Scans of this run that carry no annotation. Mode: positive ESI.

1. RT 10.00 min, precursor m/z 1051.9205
184.0719, 11 / 769.6579, 2 / 795.6860, 1 / 1000.8098, 1 / 1016.8683, 1 / 1048.5492, 1 / 1051.9169, 100.

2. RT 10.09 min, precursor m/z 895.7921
293.2267, 4 / 311.2404, 10 / 312.2451, 5 / 313.2744, 5 / 314.2789, 3 / 339.2901, 3 / 549.4898, 68 / 550.4930, 100 / 573.4892, 17 / 574.4927, 30 / 575.5035, 21 / 576.5089, 39 / 595.4719, 4 / 596.4791, 10 / 597.4890, 5 / 598.4915, 8 / 599.5037, 4 / 600.5110, 4 / 621.4909, 15 / 622.4937, 36 / 623.5060, 15 / 624.5096, 33 / 625.5240, 3 / 626.5251, 8 / 650.5253, 6 / 860.7255, 5 / 878.7355, 52 / 892.9070, 6.

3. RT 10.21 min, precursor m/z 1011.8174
59.0628, 1 / 88.1124, 1 / 184.0725, 1 / 349.2141, 1 / 429.3743, 18 / 430.3807, 15 / 445.3710, 4 / 446.3745, 5 / 645.5093, 2 / 663.5073, 2 / 665.5060, 2 / 851.7218, 1 / 853.7085, 2 / 853.7366, 3 / 877.7176, 1 / 901.7226, 2 / 901.7634, 1 / 924.7244, 1 / 926.7200, 1 / 926.7452, 3 / 928.7389, 1 / 928.7911, 1 / 929.7525, 26 / 951.7512, 34 / 953.7577, 31 / 967.7418, 6 / 1001.7741, 2 / 1011.8224, 100.

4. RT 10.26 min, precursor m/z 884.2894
264.2691, 2 / 287.2326, 1 / 313.2705, 1 / 561.4848, 1 / 563.4986, 16 / 575.5045, 6 / 578.8123, 2 / 579.8244, 22 / 580.8269, 21 / 581.8384, 7 / 585.4878, 4 / 586.5878, 1 / 587.4962, 3 / 589.5203, 4 / 597.4857, 3 / 599.5090, 3 / 601.5280, 1 / 610.8728, 2 / 611.5045, 3 / 611.8805, 13 / 612.8903, 10 / 613.5280, 1 / 613.8912, 4 / 625.5210, 3 / 866.8338, 11 / 867.7397, 5 / 877.7275, 3 / 884.2894, 100.

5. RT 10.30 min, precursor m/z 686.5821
149.0231, 35 / 167.0340, 10 / 205.0871, 10 / 261.1472, 3 / 279.1591, 43 / 365.3193, 3 / 367.3356, 5 / 369.3524, 54 / 391.2857, 100 / 408.3120, 5.

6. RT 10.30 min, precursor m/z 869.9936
184.0733, 16 / 313.2809, 4 / 564.5143, 11 / 575.4916, 4 / 588.6226, 6 / 595.4601, 6 / 599.5068, 6 / 603.5396, 15 / 782.5624, 100 / 782.5943, 74 / 783.5798, 12 / 811.5880, 5 / 811.6113, 33 / 811.6392, 12 / 811.6609, 15 / 822.4978, 7.

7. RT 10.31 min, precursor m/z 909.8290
264.2684, 15 / 265.2725, 5 / 586.5889, 8 / 587.5970, 15 / 604.6031, 46 / 605.6049, 95 / 827.7177, 2 / 891.7292, 5 / 891.8322, 100 / 903.7460, 7.

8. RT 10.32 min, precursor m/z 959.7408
664.4606, 2 / 877.7289, 100 / 901.7335, 6 / 959.7280, 84.

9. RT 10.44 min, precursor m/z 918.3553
611.9327, 4 / 612.8875, 34 / 613.8930, 100 / 614.9014, 35 / 615.5203, 3 / 615.8963, 5 / 915.4205, 4 / 918.3545, 96.

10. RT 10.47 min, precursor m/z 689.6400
147.1169, 2 / 161.1324, 2 / 367.3357, 4 / 368.3390, 6 / 369.3528, 76 / 370.3565, 100 / 672.5818, 3.

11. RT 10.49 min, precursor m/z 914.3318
608.8627, 8 / 609.8682, 52 / 610.8748, 56 / 611.8808, 48 / 612.8870, 32 / 613.8937, 15 / 614.8951, 2 / 911.4124, 2 / 914.3292, 100.

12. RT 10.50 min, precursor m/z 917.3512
610.9325, 2 / 611.8819, 25 / 612.8863, 88 / 613.8928, 71 / 614.8985, 18 / 914.4202, 4 / 917.3486, 100.

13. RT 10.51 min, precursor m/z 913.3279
591.5361, 1 / 592.5370, 1 / 607.8516, 3 / 608.8616, 28 / 609.8682, 32 / 610.8738, 27 / 611.8804, 18 / 612.8862, 11 / 613.8928, 6 / 614.8997, 1 / 910.4043, 1 / 913.3248, 100.

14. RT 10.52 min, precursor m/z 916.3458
610.8758, 11 / 611.8804, 61 / 612.8869, 59 / 613.8934, 32 / 614.8940, 5 / 913.4177, 2 / 916.3423, 100.

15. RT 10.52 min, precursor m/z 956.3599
59.0623, 4 / 956.3641, 100.

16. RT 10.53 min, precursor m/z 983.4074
88.1119, 8 / 89.1154, 1 / 700.5472, 1 / 920.6143, 1 / 923.3294, 1 / 924.3074, 1 / 958.8730, 1 / 983.4021, 100.

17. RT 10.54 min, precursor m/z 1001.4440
102.1268, 14 / 119.0249, 1 / 341.3054, 1 / 628.5430, 1 / 651.5221, 1 / 651.5446, 1 / 652.5292, 1 / 653.5410, 2 / 654.5460, 1 / 654.5695, 1 / 655.5609, 2 / 656.5541, 2 / 656.5803, 2 / 677.5563, 1 / 678.5725, 1 / 679.5755, 3 / 680.5814, 1 / 700.5574, 1 / 728.5748, 1 / 919.2825, 1 / 920.6161, 2 / 966.6612, 1 / 984.7796, 1 / 984.8196, 2 / 1001.4420, 100.

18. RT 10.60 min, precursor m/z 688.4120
133.0970, 2 / 161.1318, 6 / 179.1807, 3 / 203.1804, 5 / 277.2136, 2 / 309.2487, 4 / 367.3281, 11 / 369.3545, 100 / 671.5558, 5 / 688.4221, 9.

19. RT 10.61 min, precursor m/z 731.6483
59.0627, 22 / 184.0735, 2 / 247.2551, 1 / 363.1805, 1 / 369.3607, 1 / 370.3500, 2 / 383.3780, 1 / 384.3650, 3 / 385.3779, 7 / 386.3820, 4 / 590.5895, 2 / 729.4958, 1 / 731.6477, 100.

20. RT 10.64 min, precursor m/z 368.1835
88.1115, 100 / 89.1147, 45 / 90.1199, 7 / 102.0913, 2 / 199.9745, 6 / 243.2089, 4 / 323.3086, 8.

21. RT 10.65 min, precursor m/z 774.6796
60.0473, 2 / 102.0914, 33 / 102.1283, 12 / 175.1486, 1 / 184.0724, 2 / 343.2014, 1 / 343.2200, 1 / 344.2010, 1 / 369.3528, 23 / 470.4357, 3 / 774.6801, 100.

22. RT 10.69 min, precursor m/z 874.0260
184.0777, 8 / 573.4769, 15 / 574.4898, 21 / 575.5075, 55 / 576.5037, 100 / 576.5344, 39 / 577.5128, 57 / 577.5351, 30 / 599.4987, 4 / 600.5035, 34 / 601.5057, 37 / 601.5289, 26 / 601.5533, 15 / 602.5488, 26 / 758.5424, 32 / 786.5876, 17 / 786.6049, 26 / 786.6176, 9 / 786.6332, 13 / 855.7826, 32 / 856.7416, 54 / 856.8018, 27.

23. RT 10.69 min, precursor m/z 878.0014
265.2525, 4 / 575.5063, 19 / 576.5089, 35 / 577.5200, 76 / 578.5227, 100 / 579.5359, 16 / 580.5394, 29 / 603.5365, 57 / 604.5397, 87 / 605.5536, 3 / 606.5555, 6 / 860.7844, 12 / 875.0038, 5.

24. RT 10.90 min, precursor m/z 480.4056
88.1128, 100 / 89.1158, 38 / 90.1193, 8 / 167.9930, 23 / 372.9844, 3 / 462.2471, 15.

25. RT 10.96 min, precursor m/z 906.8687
576.5133, 8 / 577.5135, 14 / 578.5257, 13 / 579.5319, 12 / 603.5396, 19 / 604.5399, 69 / 605.5419, 97 / 606.5510, 88 / 606.6250, 3 / 607.5598, 100 / 608.5734, 21 / 609.5731, 25 / 631.5618, 6 / 632.5697, 15 / 633.5782, 23 / 889.8178, 6.

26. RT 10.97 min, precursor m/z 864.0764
563.5438, 52 / 564.5428, 100 / 566.5667, 6 / 577.5180, 2 / 578.5289, 3 / 589.5616, 9 / 590.5554, 18 / 591.5649, 2 / 592.5793, 3 / 603.5348, 4 / 603.5590, 2 / 604.5392, 9 / 846.8036, 21.

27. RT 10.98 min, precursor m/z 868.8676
579.5359, 49 / 580.5389, 98 / 581.5413, 100 / 866.0497, 3.

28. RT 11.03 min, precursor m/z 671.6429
147.1162, 2 / 161.1309, 2 / 303.2304, 6 / 369.3539, 26 / 370.3536, 92 / 371.3591, 100 / 372.3620, 46 / 671.6406, 62.

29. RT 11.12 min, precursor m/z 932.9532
575.5057, 9 / 577.5201, 13 / 603.5370, 61 / 605.5524, 36 / 607.5682, 3 / 631.5693, 48 / 633.5836, 100 / 635.5995, 21 / 659.6001, 20 / 661.6154, 2 / 915.8442, 8 / 929.8873, 3.

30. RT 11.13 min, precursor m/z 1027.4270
633.9305, 10 / 634.9371, 82 / 635.9436, 9 / 760.0217, 13 / 902.3522, 3 / 1027.4370, 100.

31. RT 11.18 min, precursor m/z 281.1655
121.0284, 4 / 122.0323, 3 / 123.0323, 2 / 149.0220, 58 / 150.0258, 78 / 151.0272, 100 / 205.0853, 3 / 206.0895, 8 / 207.0917, 17 / 281.1662, 24.

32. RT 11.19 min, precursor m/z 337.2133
59.0624, 100 / 254.9812, 10 / 269.0002, 3 / 337.2140, 55.

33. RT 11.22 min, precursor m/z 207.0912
65.9266, 12 / 65.9305, 4 / 66.0448, 4 / 80.9476, 23 / 83.0604, 7 / 105.0293, 40 / 106.9676, 8 / 121.9718, 42 / 122.0927, 9 / 124.0880, 12 / 124.9390, 44 / 125.0695, 6 / 148.1079, 13 / 150.0250, 10 / 151.0259, 47 / 165.9601, 26 / 165.9668, 100 / 189.0011, 33 / 190.0892, 15 / 191.0000, 11.

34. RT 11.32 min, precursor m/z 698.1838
370.3554, 2 / 521.1409, 11 / 535.1488, 2 / 594.1715, 19 / 638.1604, 100 / 656.1714, 10 / 656.2034, 3 / 698.1821, 70.

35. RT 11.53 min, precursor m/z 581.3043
301.1407, 74 / 302.1446, 100 / 303.1468, 73 / 581.3019, 65.

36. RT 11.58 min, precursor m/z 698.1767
521.1407, 10 / 594.1727, 17 / 638.1600, 100 / 656.1729, 11 / 698.1800, 72.

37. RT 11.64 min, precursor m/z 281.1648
121.0290, 4 / 122.0325, 3 / 123.0329, 3 / 149.0224, 57 / 150.0258, 86 / 151.0278, 100 / 205.0855, 4 / 206.0896, 8 / 207.0907, 18 / 281.1653, 23.

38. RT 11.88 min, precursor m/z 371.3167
59.0618, 16 / 71.0875, 3 / 88.1120, 12 / 101.0596, 9 / 102.1264, 4 / 111.0430, 12 / 129.0539, 44 / 135.1158, 3 / 147.0646, 12 / 147.1180, 3 / 148.1207, 3 / 161.1306, 3 / 162.1336, 4 / 164.9527, 7 / 166.9512, 29 / 202.9418, 4 / 241.1803, 10 / 244.9873, 5 / 259.1908, 14 / 266.9797, 13 / 268.9759, 100 / 326.9924, 7 / 353.3156, 3 / 354.3727, 10 / 355.0678, 4 / 355.1077, 3 / 355.2157, 9 / 356.2247, 5.

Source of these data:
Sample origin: Mus musculus
Study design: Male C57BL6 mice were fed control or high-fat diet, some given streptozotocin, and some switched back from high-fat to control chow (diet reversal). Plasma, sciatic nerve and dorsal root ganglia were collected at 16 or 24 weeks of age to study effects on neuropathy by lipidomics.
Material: plasma
Time: 24 weeks of age
Strain: C57BL/6
Treatment: high-fat diet
Project: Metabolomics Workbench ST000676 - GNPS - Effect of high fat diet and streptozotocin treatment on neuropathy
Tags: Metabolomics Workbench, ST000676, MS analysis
